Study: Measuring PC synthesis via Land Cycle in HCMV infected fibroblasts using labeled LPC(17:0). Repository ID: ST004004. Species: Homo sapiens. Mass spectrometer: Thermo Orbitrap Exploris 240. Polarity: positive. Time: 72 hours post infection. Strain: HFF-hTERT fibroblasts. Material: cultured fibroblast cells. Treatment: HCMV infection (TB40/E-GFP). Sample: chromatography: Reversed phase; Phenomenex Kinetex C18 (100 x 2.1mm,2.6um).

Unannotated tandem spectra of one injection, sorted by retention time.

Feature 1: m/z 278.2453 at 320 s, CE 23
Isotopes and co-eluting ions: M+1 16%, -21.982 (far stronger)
m/z 69.9516 6 | 106.8706 7 | 228.9693 10 | 278.2457 100

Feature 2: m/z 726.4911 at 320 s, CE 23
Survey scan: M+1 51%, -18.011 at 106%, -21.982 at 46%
m/z 98.0258 11 | 121.1029 11 | 184.0733 100 | 202.0890 17 | 219.7751 11 | 228.9662 24 | 351.3929 11 | 366.8126 12 | 543.4043 19 | 611.6618 10 | 667.3935 28 | 692.4831 48

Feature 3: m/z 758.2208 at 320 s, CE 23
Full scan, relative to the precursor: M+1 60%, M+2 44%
m/z 149.0452 10 | 184.0736 16 | 221.0845 18 | 225.0433 11 | 239.0951 15 | 281.0509 35 | 295.1036 12 | 299.0614 100 | 341.0182 9 | 355.0697 39 | 359.0284 40 | 415.0370 37 | 429.0881 56 | 503.1075 57

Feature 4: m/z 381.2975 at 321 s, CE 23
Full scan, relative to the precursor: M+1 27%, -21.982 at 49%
m/z 72.9328 2 | 88.0161 2 | 91.9515 2 | 92.9973 2 | 123.1397 2 | 154.0090 2 | 228.9690 3 | 247.1220 2 | 281.6918 2 | 381.2974 100

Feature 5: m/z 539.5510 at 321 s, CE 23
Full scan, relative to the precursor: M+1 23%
m/z 133.0368 52 | 202.0657 100 | 228.9703 97 | 357.8520 48 | 384.0561 49

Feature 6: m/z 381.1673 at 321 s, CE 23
m/z 81.0592 2 | 98.9475 2 | 228.9602 3 | 228.9722 4 | 324.2948 2 | 381.1672 100

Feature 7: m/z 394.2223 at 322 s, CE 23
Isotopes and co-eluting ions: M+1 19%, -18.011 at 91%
m/z 228.9725 100 | 329.7625 50

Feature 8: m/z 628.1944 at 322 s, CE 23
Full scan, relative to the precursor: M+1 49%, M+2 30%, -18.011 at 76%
m/z 80.9935 65 | 86.9651 58 | 199.8400 62 | 228.9648 100 | 353.9699 58 | 360.8758 64 | 563.0986 71

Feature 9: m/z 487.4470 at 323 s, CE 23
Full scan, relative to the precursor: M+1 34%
m/z 154.1028 26 | 183.1900 26 | 228.9648 31 | 252.0143 24 | 312.3246 25 | 445.2689 100 | 453.2164 24 | 469.1848 43

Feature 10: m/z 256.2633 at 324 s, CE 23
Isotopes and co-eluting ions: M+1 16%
m/z 256.2631 100

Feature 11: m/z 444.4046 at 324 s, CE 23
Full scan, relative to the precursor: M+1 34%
m/z 62.0207 2 | 81.1014 2 | 85.8870 2 | 96.8992 2 | 162.9934 2 | 228.9625 8 | 359.0281 5 | 444.4041 100

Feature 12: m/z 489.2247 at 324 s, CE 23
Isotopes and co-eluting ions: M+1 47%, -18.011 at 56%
m/z 202.0888 4 | 212.1512 2 | 213.9803 2 | 319.0789 2 | 331.3610 2 | 354.2713 2 | 377.1915 2 | 400.9871 5 | 418.9963 5 | 428.0490 2 | 428.8481 2 | 433.2515 4 | 446.2745 5 | 489.2257 100

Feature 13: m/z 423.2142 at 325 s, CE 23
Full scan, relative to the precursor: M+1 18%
m/z 114.8524 2 | 133.0862 3 | 228.9632 3 | 423.2139 100

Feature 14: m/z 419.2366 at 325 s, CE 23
m/z 58.0346 26 | 228.9657 54 | 273.8769 30 | 363.1723 100

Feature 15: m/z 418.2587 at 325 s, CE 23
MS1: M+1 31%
m/z 82.0168 100 | 135.8534 83 | 227.1725 86 | 258.8808 77 | 271.2052 94 | 283.3422 79

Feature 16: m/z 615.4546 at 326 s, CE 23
m/z 133.0861 100 | 172.1286 42 | 200.8665 38 | 202.0889 61 | 228.9621 44 | 256.7121 34 | 257.7688 39 | 261.1566 35 | 274.2401 46 | 278.7767 39

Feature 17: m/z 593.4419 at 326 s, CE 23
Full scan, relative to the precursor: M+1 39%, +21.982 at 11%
m/z 133.0859 84 | 164.8089 65 | 177.1122 91 | 202.0656 100 | 221.1385 57 | 228.9678 97

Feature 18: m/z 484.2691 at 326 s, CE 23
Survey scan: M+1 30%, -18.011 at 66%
m/z 134.8702 11 | 164.0276 11 | 177.1555 10 | 202.0890 17 | 228.9633 18 | 231.1759 12 | 367.4539 11 | 428.2888 16 | 452.8299 11 | 484.2751 100

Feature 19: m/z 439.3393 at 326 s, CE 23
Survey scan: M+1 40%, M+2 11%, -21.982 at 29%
m/z 51.9593 2 | 52.9239 2 | 56.9333 2 | 195.8060 2 | 196.7926 2 | 310.2919 3 | 331.6516 2 | 414.8826 2 | 439.3394 100

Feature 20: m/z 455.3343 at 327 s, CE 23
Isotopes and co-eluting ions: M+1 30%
m/z 86.0366 1 | 116.9820 1 | 205.2122 1 | 218.8578 1 | 228.9594 1 | 243.1427 1 | 293.8790 1 | 384.3383 1 | 416.0408 1 | 447.9404 1 | 455.3346 100

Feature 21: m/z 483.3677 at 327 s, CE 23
m/z 55.9605 9 | 74.0775 8 | 171.1016 14 | 202.0779 56 | 203.0812 11 | 227.1288 12 | 228.9618 14 | 228.9747 8 | 244.0709 9 | 257.7462 10 | 333.0814 8 | 427.2847 51 | 463.3528 8 | 483.3673 100

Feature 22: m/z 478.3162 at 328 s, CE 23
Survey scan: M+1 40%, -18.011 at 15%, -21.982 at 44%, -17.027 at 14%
m/z 66.8863 53 | 166.8893 52 | 174.0203 54 | 228.9589 100 | 228.9713 79 | 273.1349 52 | 276.2538 50

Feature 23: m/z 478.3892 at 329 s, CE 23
m/z 61.9707 33 | 94.0255 33 | 105.8917 31 | 111.0050 33 | 177.2200 31 | 191.1193 35 | 197.0173 33 | 228.9634 100 | 307.9384 33 | 342.6840 31 | 404.2879 32

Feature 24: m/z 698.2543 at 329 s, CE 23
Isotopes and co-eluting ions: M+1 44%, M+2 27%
m/z 90.9528 14 | 98.0663 13 | 99.8738 13 | 109.9112 14 | 133.0860 15 | 184.0723 34 | 202.0776 100 | 220.1083 13 | 228.9650 20 | 239.0960 15 | 295.1047 15 | 311.2940 23 | 369.1200 14

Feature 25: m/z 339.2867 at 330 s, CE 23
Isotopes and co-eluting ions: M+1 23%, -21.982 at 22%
m/z 59.0070 1 | 322.3194 1 | 339.2870 100

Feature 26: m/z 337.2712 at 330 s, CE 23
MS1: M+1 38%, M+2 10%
m/z 54.0578 3 | 66.0401 3 | 121.0605 3 | 133.1789 3 | 135.0885 3 | 176.7855 3 | 228.9657 4 | 231.0648 3 | 236.7579 3 | 298.0546 3 | 307.2802 3 | 337.2715 100

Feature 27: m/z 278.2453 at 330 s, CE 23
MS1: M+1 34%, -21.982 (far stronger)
m/z 60.0666 13 | 141.0529 16 | 203.0706 14 | 228.9641 57 | 231.7487 16 | 278.2455 100

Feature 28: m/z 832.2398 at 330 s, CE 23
m/z 110.0835 8 | 184.0735 25 | 185.2140 8 | 221.0840 16 | 228.9641 15 | 239.0954 15 | 281.0517 26 | 295.1023 9 | 299.0621 27 | 312.3412 8 | 355.0700 100 | 359.0274 11 | 429.0890 12 | 533.9816 8

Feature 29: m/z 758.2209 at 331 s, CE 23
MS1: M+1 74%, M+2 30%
m/z 149.0452 11 | 167.0557 9 | 184.0734 34 | 221.0848 17 | 225.0435 15 | 239.0956 13 | 281.0511 33 | 299.0616 100 | 341.0179 10 | 355.0695 34 | 359.0282 30 | 415.0360 35 | 429.0891 47 | 503.1072 35

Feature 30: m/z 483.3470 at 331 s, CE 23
m/z 65.0888 11 | 75.0669 10 | 88.9779 12 | 228.9695 23 | 351.9679 11 | 371.2243 14 | 427.2495 20 | 427.2850 73 | 483.3466 100
